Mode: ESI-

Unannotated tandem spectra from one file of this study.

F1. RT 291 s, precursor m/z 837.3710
n ProductMz int
1 99.0090 100
2 381.1923 46
3 837.3706 5

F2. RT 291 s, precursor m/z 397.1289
n ProductMz int
1 397.1289 100

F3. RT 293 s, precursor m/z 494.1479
n ProductMz int
1 494.1501 100
2 494.2469 23

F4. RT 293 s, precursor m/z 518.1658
n ProductMz int
1 61.9881 100

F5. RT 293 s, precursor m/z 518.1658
n ProductMz int
1 61.9880 100

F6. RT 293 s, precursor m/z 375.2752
n ProductMz int
1 357.1708 6
2 375.2752 100

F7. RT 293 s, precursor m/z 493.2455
n ProductMz int
1 493.2454 100

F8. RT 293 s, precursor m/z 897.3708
n ProductMz int
1 113.0246 68
2 395.1865 100
3 423.1816 41
4 441.1923 97

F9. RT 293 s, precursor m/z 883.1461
n ProductMz int
1 79.9573 49
2 80.9651 70
3 426.9681 100

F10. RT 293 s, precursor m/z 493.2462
n ProductMz int
1 493.1479 100
2 493.2440 25

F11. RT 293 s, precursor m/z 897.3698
n ProductMz int
1 113.0244 17
2 395.1864 36
3 423.1817 13
4 441.1920 100

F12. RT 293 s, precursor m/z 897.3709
n ProductMz int
1 401.1608 7
2 433.1058 6
3 463.2340 100
4 464.2368 29
5 465.2393 5
6 487.1981 11
7 897.3709 7

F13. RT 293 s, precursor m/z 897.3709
n ProductMz int
1 113.0246 19
2 395.1868 43
3 423.1813 15
4 441.1923 100

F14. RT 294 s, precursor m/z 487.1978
n ProductMz int
1 117.0194 28
2 379.1917 100
3 397.2028 28
4 441.1940 60
5 487.1910 54

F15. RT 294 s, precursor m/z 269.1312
n ProductMz int
1 269.1312 100

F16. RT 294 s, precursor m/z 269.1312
n ProductMz int
1 62.9639 53
2 269.1316 100

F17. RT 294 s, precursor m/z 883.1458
n ProductMz int
1 883.1456 100

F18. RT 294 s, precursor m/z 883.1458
n ProductMz int
1 79.9573 41
2 80.9651 60
3 426.9679 100

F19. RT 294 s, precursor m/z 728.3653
n ProductMz int
1 74.0246 30
2 130.0510 34
3 272.1870 100

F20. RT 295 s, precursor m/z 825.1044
n ProductMz int
1 825.1046 100

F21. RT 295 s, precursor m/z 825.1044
n ProductMz int
1 79.9572 46
2 80.9651 66
3 426.9678 100

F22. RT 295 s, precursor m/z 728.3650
n ProductMz int
1 74.0245 100
2 130.0510 33
3 272.1870 67

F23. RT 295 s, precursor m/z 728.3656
n ProductMz int
1 74.0246 100
2 130.0510 32
3 272.1871 62

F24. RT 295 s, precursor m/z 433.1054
n ProductMz int
1 433.1054 100

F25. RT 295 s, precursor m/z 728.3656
n ProductMz int
1 473.2180 100
2 474.2215 28
3 475.2245 5
4 477.2133 4
5 728.3657 7

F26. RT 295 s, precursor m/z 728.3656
n ProductMz int
1 74.0247 29
2 130.0511 35
3 272.1870 100

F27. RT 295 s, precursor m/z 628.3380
n ProductMz int
1 628.3379 100

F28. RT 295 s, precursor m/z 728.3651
n ProductMz int
1 74.0245 29
2 130.0510 34
3 272.1870 100

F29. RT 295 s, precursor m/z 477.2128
n ProductMz int
1 117.0194 4
2 333.2074 10
3 389.2340 4
4 431.2074 5
5 433.2223 5
6 441.1937 4
7 477.2166 100

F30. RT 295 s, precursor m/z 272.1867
n ProductMz int
1 272.1869 100

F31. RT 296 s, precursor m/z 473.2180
n ProductMz int
1 117.0196 27
2 431.2080 100
3 473.2232 65

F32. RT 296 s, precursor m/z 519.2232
n ProductMz int
1 431.2090 100

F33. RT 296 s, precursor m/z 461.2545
n ProductMz int
1 461.2546 100

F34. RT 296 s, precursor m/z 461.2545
n ProductMz int
1 194.0588 2
2 208.0744 6
3 359.2244 2
4 385.2407 4
5 429.2333 2
6 461.2578 100

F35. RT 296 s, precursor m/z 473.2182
n ProductMz int
1 59.0136 5
2 75.0088 10
3 117.0195 5
4 293.1913 12
5 309.1863 4
6 329.1763 4
7 355.1920 5
8 397.2022 5
9 399.1814 6
10 413.1976 9
11 431.2079 85
12 445.2239 9
13 473.2218 100

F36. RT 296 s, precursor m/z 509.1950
n ProductMz int
1 415.2131 18
2 431.2080 21
3 473.2193 43
4 509.1912 100

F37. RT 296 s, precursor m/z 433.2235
n ProductMz int
1 75.0086 19
2 152.9959 6
3 194.0587 6
4 287.2020 6
5 315.1971 11
6 331.1913 4
7 391.2109 6
8 433.2181 100

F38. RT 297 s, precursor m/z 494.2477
n ProductMz int
1 426.9673 44
2 494.2483 100

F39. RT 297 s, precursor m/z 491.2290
n ProductMz int
1 87.0086 63
2 491.2284 100

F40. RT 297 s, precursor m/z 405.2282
n ProductMz int
1 405.2285 100

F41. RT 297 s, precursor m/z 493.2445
n ProductMz int
1 493.1465 100
2 493.2442 54

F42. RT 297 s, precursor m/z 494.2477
n ProductMz int
1 494.1496 100
2 494.2465 26

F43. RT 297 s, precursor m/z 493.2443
n ProductMz int
1 447.2422 11
2 493.2448 100

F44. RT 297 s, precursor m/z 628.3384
n ProductMz int
1 129.0670 4
2 284.1493 6
3 293.1626 4
4 375.1712 73
5 444.1930 6
6 503.2919 19
7 564.3395 4
8 628.3395 100

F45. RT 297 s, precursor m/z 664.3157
n ProductMz int
1 284.1490 6
2 375.1713 47
3 503.2916 26
4 628.3394 70
5 664.3160 100

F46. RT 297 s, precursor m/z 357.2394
n ProductMz int
1 357.2394 100

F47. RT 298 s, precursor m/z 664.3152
n ProductMz int
1 129.0671 4
2 262.1233 5
3 284.1488 9
4 293.1621 6
5 357.1592 4
6 375.1708 61
7 444.1924 5
8 503.2914 28
9 628.3389 86
10 664.3158 100

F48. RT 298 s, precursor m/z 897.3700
n ProductMz int
1 355.1916 37
2 397.2021 100
3 441.1922 21

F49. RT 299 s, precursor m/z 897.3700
n ProductMz int
1 447.2386 100
2 448.2421 31
3 449.2444 5
4 451.2336 85
5 452.2370 21
6 897.3702 50

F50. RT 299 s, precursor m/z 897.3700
n ProductMz int
1 123.0453 38
2 355.1919 27
3 397.2021 100

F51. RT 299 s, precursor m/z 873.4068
n ProductMz int
1 123.0454 45
2 355.1917 30
3 397.2023 100

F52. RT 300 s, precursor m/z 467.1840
n ProductMz int
1 431.2083 7
2 467.1841 100

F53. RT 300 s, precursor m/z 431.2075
n ProductMz int
1 431.2075 100

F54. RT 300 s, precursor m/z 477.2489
n ProductMz int
1 419.2078 8
2 431.2075 100
3 432.2108 28
4 467.1842 13
5 469.1807 5
6 473.2183 52
7 474.2216 16
8 477.2488 20

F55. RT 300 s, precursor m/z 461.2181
n ProductMz int
1 345.2069 11
2 347.2232 7
3 461.2146 100

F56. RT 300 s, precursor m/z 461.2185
n ProductMz int
1 457.2237 12
2 461.2185 100

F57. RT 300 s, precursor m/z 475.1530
n ProductMz int
1 433.2151 83
2 475.1534 100

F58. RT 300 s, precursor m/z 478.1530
n ProductMz int
1 475.1528 100
2 476.1562 27
3 478.1530 9

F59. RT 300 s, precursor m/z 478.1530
n ProductMz int
1 75.0086 7
2 294.1949 11
3 356.1947 5
4 431.2073 4
5 432.2109 100
6 478.1536 30

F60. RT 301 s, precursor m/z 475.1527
n ProductMz int
1 433.2145 20
2 475.1527 100
